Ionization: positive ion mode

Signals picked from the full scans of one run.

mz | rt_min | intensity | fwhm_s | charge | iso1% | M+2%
158.968 | 1.41 | 2.1e1 | 7 | - | - | -
102.093 | 1.41 | 1.4e1 | 7 | - | - | -
433.966 | 1.41 | 1.2e1 | 3 | - | - | -
285.967 | 1.42 | 1.6e1 | 5 | - | - | -
102.058 | 1.42 | 1.1e1 | 4 | - | - | -
242.000 | 1.42 | 5.1e0 | 5 | - | - | -
419.977 | 1.43 | 1.5e1 | 7 | - | - | -
115.044 | 1.44 | 1.1e1 | 7 | - | - | -
259.977 | 1.44 | 8.1e0 | 6 | - | - | -
465.982 | 1.45 | 1.2e1 | 4 | - | - | -
264.970 | 1.45 | 7.2e0 | 3 | - | - | -
431.966 | 1.45 | 1.1e1 | 6 | - | - | -
280.967 | 1.45 | 4.1e0 | 4 | - | - | -
130.972 | 1.46 | 9.9e0 | 3 | - | - | -
243.995 | 1.47 | 1.3e1 | 4 | - | - | -
284.993 | 1.47 | 4.1e0 | 7 | - | - | -
128.958 | 1.48 | 1.7e1 | 5 | - | - | -
449.985 | 1.49 | 3.9e1 | 5 | - | - | -
125.030 | 1.49 | 3.2e1 | 5 | - | - | -
307.091 | 1.49 | 1.3e1 | 4 | - | - | -
193.048 | 1.50 | 8.0e0 | 5 | - | - | -
137.055 | 1.50 | 5.6e0 | 3 | - | - | -
143.040 | 1.51 | 3.7e1 | 7 | - | - | -
450.985 | 1.51 | 2.7e1 | 5 | - | - | -
263.962 | 1.51 | 2.4e1 | 4 | - | - | -
187.029 | 1.51 | 1.5e1 | 6 | - | - | -
247.139 | 1.51 | 1.2e1 | 5 | - | - | -
405.997 | 1.51 | 2.2e1 | 6 | - | - | -
408.027 | 1.52 | 5.1e0 | 4 | - | - | -
115.037 | 1.52 | 4.1e0 | 6 | - | - | -
147.038 | 1.53 | 2.3e1 | 6 | - | - | -
148.062 | 1.53 | 1.7e1 | 5 | - | - | -
451.995 | 1.53 | 1.1e1 | 7 | - | - | -
157.021 | 1.54 | 4.2e1 | 8 | - | - | -
111.012 | 1.54 | 3.2e1 | 5 | 1 | 12 | -
291.968 | 1.54 | 2.6e1 | 6 | - | - | -
441.006 | 1.54 | 2.6e1 | 6 | - | - | -
225.990 | 1.54 | 6.1e0 | 4 | - | - | -
201.963 | 1.55 | 3.6e1 | 6 | - | - | -
230.999 | 1.56 | 2.8e1 | 4 | - | - | -
